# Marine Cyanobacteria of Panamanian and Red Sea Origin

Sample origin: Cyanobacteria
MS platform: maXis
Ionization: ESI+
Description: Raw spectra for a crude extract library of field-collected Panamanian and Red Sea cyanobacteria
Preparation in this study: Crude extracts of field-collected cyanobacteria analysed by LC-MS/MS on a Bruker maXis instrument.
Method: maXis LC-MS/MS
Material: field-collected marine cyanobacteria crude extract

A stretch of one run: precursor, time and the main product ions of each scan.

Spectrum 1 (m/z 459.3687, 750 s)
107.088 9
123.115 8
133.097 12
161.044 7
165.170 9
171.116 7
189.071 8
199.147 8
237.159 8
411.366 7
419.331 9
421.346 9
456.336 15
456.372 9
456.460 8
457.350 72
457.460 13
459.365 100

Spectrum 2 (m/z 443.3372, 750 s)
109.101 10
121.103 9
135.117 13
161.042 11
163.056 21
173.136 11
175.147 12
176.071 13
189.074 18
203.090 17
213.162 9
227.181 9
427.343 13
440.415 16
441.323 17
441.375 20
441.404 9
443.332 100

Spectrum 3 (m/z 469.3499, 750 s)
133.101 6
137.140 6
145.102 7
147.114 7
177.078 6
197.128 9
203.090 8
217.100 7
217.199 9
245.135 12
300.181 6
367.257 11
431.335 11
466.441 11
467.333 42
467.385 13
467.426 15
469.347 100

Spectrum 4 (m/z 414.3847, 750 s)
97.102 23
98.057 8
131.083 10
133.068 15
149.025 9
175.058 9
175.120 10
203.143 14
221.231 7
274.232 10
318.206 9
361.392 8
363.681 10
395.364 16
411.366 100
412.194 10
412.369 65
414.381 85

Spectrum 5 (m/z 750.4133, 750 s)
62.045 3
146.119 5
189.091 3
250.169 3
267.193 3
484.264 2
693.347 7
695.352 3
709.381 100
710.382 44
711.380 44
712.380 20
713.387 2
747.369 2
747.528 3
748.510 3
748.571 3
748.617 4

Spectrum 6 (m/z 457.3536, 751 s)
123.115 9
147.117 8
183.116 8
189.075 9
191.175 9
203.087 11
219.116 8
267.216 11
269.131 8
299.176 9
384.288 8
411.371 10
439.388 10
441.340 10
454.443 16
455.334 48
455.406 16
457.350 100

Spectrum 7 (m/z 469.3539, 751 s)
137.132 13
181.099 9
201.075 12
219.208 11
243.115 11
273.163 13
298.178 10
372.329 9
395.282 12
421.359 12
431.330 17
449.365 14
453.351 11
466.313 10
466.440 16
467.335 44
467.425 22
469.355 100

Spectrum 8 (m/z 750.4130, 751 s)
187.109 2
312.236 2
502.447 2
523.220 2
538.452 2
631.419 2
653.316 2
693.351 6
694.352 2
696.347 2
709.382 100
710.383 50
711.382 56
712.382 21
713.385 6
747.433 2
747.534 3
748.624 2

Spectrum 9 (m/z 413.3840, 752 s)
109.101 4
110.108 3
121.104 5
123.121 4
129.071 3
137.132 2
159.116 4
161.101 2
179.183 3
184.118 3
231.095 3
241.196 4
397.387 3
410.357 10
411.081 2
411.367 62
411.683 2
413.382 100

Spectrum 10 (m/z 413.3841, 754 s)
109.101 5
115.058 3
119.087 3
123.120 4
135.117 3
139.151 3
148.092 3
158.847 3
161.136 3
177.120 3
179.178 4
248.251 3
273.222 3
357.220 4
410.349 5
411.144 4
411.365 65
413.380 100

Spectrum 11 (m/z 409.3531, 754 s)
95.087 5
109.101 15
121.099 9
135.117 6
137.131 7
143.085 7
152.151 4
163.158 5
175.115 5
303.303 5
343.329 5
359.369 16
361.390 7
389.323 5
406.396 7
407.336 29
407.414 6
409.350 100

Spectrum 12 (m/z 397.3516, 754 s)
97.064 5
109.064 14
110.068 10
111.117 4
121.100 5
123.080 5
135.119 7
155.087 4
173.136 5
203.149 5
204.168 5
207.106 4
313.260 7
347.380 6
379.384 5
395.156 7
395.334 9
397.348 100

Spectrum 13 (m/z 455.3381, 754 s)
95.085 21
143.087 17
149.139 21
157.097 20
163.058 21
171.115 18
174.135 19
203.088 23
215.090 20
243.209 17
271.148 19
452.337 19
452.388 22
452.431 24
453.323 62
453.371 30
453.418 17
455.335 100

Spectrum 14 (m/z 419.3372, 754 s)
78.067 16
97.104 23
109.102 25
119.086 28
137.130 16
159.120 25
163.143 21
177.161 21
199.116 16
203.179 19
217.197 23
231.213 24
261.258 18
289.295 21
371.367 42
416.388 33
417.384 17
419.334 100

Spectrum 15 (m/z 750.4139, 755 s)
146.119 1
653.317 1
655.322 1
693.352 5
694.349 2
695.348 2
709.381 100
710.385 48
711.380 53
712.382 18
713.385 3

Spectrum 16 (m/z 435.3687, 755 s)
107.087 7
109.100 5
121.101 9
123.117 6
135.118 4
137.135 6
149.134 5
163.152 4
165.165 7
177.164 9
189.161 4
271.244 4
309.266 4
383.365 5
421.370 4
432.337 5
433.349 76
435.365 100

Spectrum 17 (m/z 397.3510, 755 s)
95.083 5
97.067 5
109.065 7
109.101 3
123.083 5
137.131 5
139.143 4
147.115 5
166.171 3
175.113 4
191.176 5
231.177 3
243.212 3
284.248 3
382.431 4
395.336 6
395.396 4
397.346 100

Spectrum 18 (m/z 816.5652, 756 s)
146.115 16
259.095 25
277.103 18
293.169 14
295.120 20
305.101 53
323.115 30
379.169 15
409.347 21
421.350 19
423.371 16
647.373 15
705.440 13
756.539 19
757.545 14
813.555 22
814.533 28
816.559 100

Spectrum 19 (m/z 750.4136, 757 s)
653.317 1
693.346 3
694.351 2
695.349 2
709.380 100
710.383 42
711.380 45
712.383 17
713.383 3
750.403 1

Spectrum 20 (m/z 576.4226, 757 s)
279.077 78
280.078 13
307.108 12
335.139 34
363.172 39
364.175 14
391.202 31
419.235 100
420.236 25
475.297 69
476.302 30
477.299 10
531.358 48
532.363 13
573.522 10
574.444 11
574.534 16
576.418 46

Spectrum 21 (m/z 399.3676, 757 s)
95.935 6
109.097 4
111.118 9
161.103 5
175.113 5
209.221 5
263.148 9
397.291 4
397.348 30
399.364 100

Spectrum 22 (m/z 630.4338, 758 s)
100.075 7
279.079 37
280.081 9
307.109 14
335.141 39
336.143 6
363.172 55
364.174 11
391.203 16
419.235 100
420.237 29
475.297 81
476.300 28
477.300 8
531.358 57
532.361 21
533.368 5
628.581 10

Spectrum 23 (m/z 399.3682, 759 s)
95.085 6
111.118 4
143.109 5
217.176 6
242.162 6
381.354 3
387.245 5
397.173 3
397.352 18
399.363 100

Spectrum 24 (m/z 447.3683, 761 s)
135.028 4
135.116 5
143.105 4
149.041 4
149.132 9
163.059 10
179.172 5
189.075 11
217.106 10
231.213 5
247.246 4
259.246 5
398.394 5
399.357 5
444.325 4
444.462 5
445.346 38
447.364 100

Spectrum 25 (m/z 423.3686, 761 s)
109.098 10
121.098 9
123.114 12
129.039 7
134.101 11
137.133 6
145.101 9
147.115 8
157.082 7
163.150 9
177.167 7
193.191 11
272.216 7
303.297 8
420.377 7
421.205 8
421.347 50
423.366 100

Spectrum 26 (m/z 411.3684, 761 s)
109.101 8
123.115 9
129.071 7
137.130 5
147.089 4
149.133 6
165.162 15
177.165 5
207.204 5
391.199 6
391.381 6
393.413 10
409.347 30
411.363 100

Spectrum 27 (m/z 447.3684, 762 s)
135.119 8
145.101 5
151.148 7
157.100 5
159.119 8
161.043 6
161.134 6
163.147 7
177.071 9
189.073 5
189.164 6
191.090 5
203.088 6
205.107 7
444.338 10
445.348 52
445.460 5
447.365 100

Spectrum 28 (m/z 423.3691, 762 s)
95.081 6
109.101 6
111.114 5
123.118 5
133.104 7
135.114 5
137.139 7
149.134 6
151.146 5
163.149 5
177.164 6
203.144 9
373.389 5
420.339 4
421.204 13
421.270 6
421.352 48
423.366 100

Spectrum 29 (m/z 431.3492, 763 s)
109.100 23
132.085 13
135.122 14
139.073 18
151.077 19
163.147 18
165.093 26
167.068 34
175.056 18
190.097 22
245.162 13
287.268 14
303.300 18
315.304 15
428.413 20
429.317 32
429.375 38
431.345 100

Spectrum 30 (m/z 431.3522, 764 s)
149.092 30
151.073 33
161.133 30
163.109 44
165.090 100
165.139 30
167.072 36
175.057 57
177.095 38
203.177 31
217.195 50
243.213 38
306.920 28
383.362 37
385.399 37
428.388 31
429.313 46
429.383 74

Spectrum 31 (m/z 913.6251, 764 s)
314.173 10
354.162 9
360.181 9
378.191 8
391.291 8
400.169 8
459.359 9
471.369 13
575.309 13
591.258 14
634.315 38
635.319 77
636.324 20
637.330 17
639.299 9
856.574 11
857.613 15
913.622 100

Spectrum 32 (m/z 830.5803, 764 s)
260.164 12
277.105 12
306.168 12
334.161 18
335.173 12
374.162 20
409.343 18
421.355 16
423.362 19
546.305 11
656.415 11
658.444 9
659.427 11
768.541 10
769.531 17
770.558 15
828.555 85
830.574 100

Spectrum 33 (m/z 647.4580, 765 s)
122.097 4
146.122 4
211.060 9
212.064 5
229.070 6
286.143 4
291.109 6
347.177 6
442.297 5
475.301 4
535.325 13
536.328 7
587.433 4
644.529 5
644.614 12
645.481 12
645.614 6
647.451 100

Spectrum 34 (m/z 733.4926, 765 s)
147.129 8
186.101 7
191.069 8
233.080 18
239.092 10
240.091 7
279.088 47
280.086 12
289.152 9
294.129 7
297.100 13
621.352 8
673.459 12
674.463 10
730.518 22
731.523 20
731.622 7
733.487 100

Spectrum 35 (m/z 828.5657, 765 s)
146.115 9
277.106 9
295.123 20
306.163 8
328.155 13
334.161 27
356.152 9
374.160 23
375.167 9
421.351 10
425.386 13
656.424 10
661.392 9
719.474 13
768.540 18
770.550 17
826.596 9
828.561 100

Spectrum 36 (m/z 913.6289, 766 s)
146.116 9
351.109 11
379.199 8
447.358 9
459.360 10
462.377 9
469.344 11
471.371 12
575.304 13
576.299 8
577.306 10
634.315 28
635.319 49
636.322 39
637.324 8
910.755 9
911.580 9
913.625 100

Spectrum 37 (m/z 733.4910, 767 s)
146.119 16
233.080 23
235.095 13
237.069 12
239.090 39
251.090 15
261.075 11
279.088 50
280.088 25
289.148 11
294.128 12
353.155 12
673.471 20
730.529 36
730.610 11
731.439 10
731.528 38
733.485 100

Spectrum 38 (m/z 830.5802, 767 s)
249.113 9
277.104 8
288.163 11
295.122 20
334.164 14
374.159 9
425.382 10
553.278 9
656.404 15
658.422 13
718.443 9
719.473 11
769.541 10
770.552 15
773.517 9
827.589 9
828.557 85
830.575 100

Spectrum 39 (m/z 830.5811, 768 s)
270.152 8
277.107 18
288.158 12
295.117 7
296.123 6
332.141 7
334.168 15
352.177 7
374.161 10
710.527 7
716.433 8
768.536 8
769.546 10
770.550 35
771.568 7
827.612 8
828.560 42
830.573 100

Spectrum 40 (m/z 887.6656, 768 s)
146.116 15
427.401 16
437.381 13
438.390 16
449.376 13
457.362 21
461.380 18
463.395 14
469.353 13
550.559 11
608.255 11
744.595 26
745.607 14
775.537 11
885.557 22
885.698 13
885.764 10
887.655 100

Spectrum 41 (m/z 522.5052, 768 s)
109.104 12
267.197 8
421.351 8
423.367 14
424.367 12
425.382 9
426.385 9
479.336 8
481.349 38
483.361 23
502.416 10
503.328 10
519.393 14
519.434 18
519.474 21
520.406 20
520.487 43
522.501 100

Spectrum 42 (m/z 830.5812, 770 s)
128.108 6
249.111 6
260.162 5
277.106 12
288.156 11
306.170 10
316.155 17
334.166 13
413.377 6
423.365 7
658.422 6
718.447 8
719.458 7
720.476 6
770.551 11
771.552 8
828.563 32
830.574 100

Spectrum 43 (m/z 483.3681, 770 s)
113.021 9
135.116 12
143.084 10
189.106 9
189.158 9
201.071 12
226.160 11
438.391 11
439.410 11
443.329 15
445.344 15
463.389 13
480.283 11
480.454 16
481.259 11
481.353 39
481.448 26
483.363 100

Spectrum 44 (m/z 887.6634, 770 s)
227.178 12
435.360 10
437.380 28
447.364 14
448.360 16
449.385 12
451.396 14
459.365 12
461.372 22
463.396 14
550.559 13
591.267 13
726.591 12
744.594 11
775.536 19
885.564 13
885.743 12
887.660 100

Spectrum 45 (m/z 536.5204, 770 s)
109.106 13
282.276 36
283.283 10
289.161 11
299.311 13
435.363 20
436.364 10
437.375 12
489.803 11
493.344 17
495.359 20
518.464 11
522.508 11
533.414 14
533.491 19
534.384 17
534.502 100
536.515 90

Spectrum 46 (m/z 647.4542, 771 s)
146.118 8
167.071 6
177.056 7
213.077 25
215.080 8
365.187 7
477.317 7
535.321 29
536.329 9
537.339 17
589.445 15
644.418 8
644.480 9
644.503 6
644.512 9
644.606 6
645.481 13
647.451 100

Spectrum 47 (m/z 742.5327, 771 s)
146.118 24
205.087 45
223.092 14
233.078 14
251.091 99
269.105 37
493.354 13
502.448 33
503.452 15
518.270 13
523.249 17
572.394 18
575.351 29
631.405 19
684.522 12
687.478 30
740.676 63
742.522 100

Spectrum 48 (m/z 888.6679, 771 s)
437.384 27
447.366 32
449.382 37
451.400 25
457.345 22
459.365 24
461.383 32
474.386 22
568.564 22
591.249 43
592.265 30
610.293 25
663.416 27
775.529 27
885.542 45
886.558 33
886.632 44
888.658 100

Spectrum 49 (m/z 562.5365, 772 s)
122.096 25
128.106 12
146.115 21
272.125 12
281.191 10
281.295 11
306.212 14
461.381 19
462.389 11
544.480 10
559.375 14
559.435 40
559.499 26
560.379 17
560.437 39
560.518 100
560.595 13
562.535 56

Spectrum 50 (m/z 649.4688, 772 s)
146.118 14
149.058 7
167.069 6
195.064 13
213.075 30
365.197 7
423.200 12
424.197 6
477.321 18
478.321 7
535.324 11
536.336 6
537.337 8
589.445 14
646.625 10
647.449 54
647.637 7
649.466 100

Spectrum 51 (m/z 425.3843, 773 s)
109.104 6
121.101 11
123.118 8
151.147 7
161.126 6
165.165 7
173.098 6
179.174 6
181.086 7
185.132 6
201.893 8
203.145 6
303.301 14
317.140 7
421.311 6
423.238 6
423.368 92
425.381 100

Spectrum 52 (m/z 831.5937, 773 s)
122.096 9
255.185 8
259.099 8
272.168 9
277.109 14
288.156 10
295.119 17
306.175 8
334.163 18
423.369 11
424.368 8
425.378 8
658.424 7
719.467 19
770.560 13
828.551 14
829.561 13
831.590 100

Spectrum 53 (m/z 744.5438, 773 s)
187.075 13
205.087 28
223.096 19
233.083 23
251.092 100
252.097 11
269.103 52
308.151 16
463.232 12
515.338 13
572.390 14
575.355 23
684.519 19
687.479 48
688.482 13
741.679 11
742.523 32
744.538 92

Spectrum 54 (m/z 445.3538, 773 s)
95.091 19
123.118 27
137.138 17
149.132 17
163.058 17
175.061 17
177.160 20
189.075 13
191.085 18
191.182 16
228.184 12
259.241 13
395.373 12
428.787 13
442.444 13
443.339 22
443.392 13
445.350 100

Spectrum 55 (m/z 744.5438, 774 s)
177.091 12
187.076 21
205.084 26
223.097 18
233.080 40
251.092 91
269.103 80
305.173 12
308.148 13
403.208 13
515.337 16
572.392 15
575.358 24
627.456 18
684.518 27
687.481 31
742.527 22
744.540 100

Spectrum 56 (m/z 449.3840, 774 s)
109.100 13
123.119 7
149.131 5
159.113 11
161.133 5
164.061 7
173.135 11
175.149 7
177.165 12
205.196 7
217.195 6
397.380 6
399.401 6
446.348 15
447.240 6
447.309 6
447.366 73
449.380 100

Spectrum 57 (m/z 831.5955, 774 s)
259.100 12
267.084 10
277.105 13
295.118 8
334.166 9
411.367 8
423.367 13
425.384 11
552.276 7
553.286 7
554.296 8
598.409 9
719.470 27
720.483 6
828.565 8
828.613 10
829.583 22
831.594 100

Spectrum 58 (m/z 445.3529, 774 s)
67.035 8
119.093 8
135.119 15
143.081 8
145.099 12
161.040 14
175.058 9
176.153 8
177.167 12
203.179 9
205.205 8
273.261 8
397.384 8
429.444 9
442.428 10
443.328 13
443.415 12
445.349 100

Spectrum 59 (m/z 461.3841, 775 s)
109.102 7
121.100 9
133.102 7
135.118 10
149.037 8
149.133 14
163.058 18
163.146 12
189.072 13
203.090 13
203.180 9
205.198 7
231.119 7
231.212 7
245.137 9
458.366 9
459.367 100
461.381 89

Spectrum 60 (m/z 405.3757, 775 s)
111.080 8
111.117 6
121.066 16
137.103 7
139.075 17
153.093 12
154.099 8
165.092 9
167.105 5
177.168 7
192.151 7
209.143 7
217.054 7
295.226 7
335.291 6
389.344 6
403.374 6
405.374 100
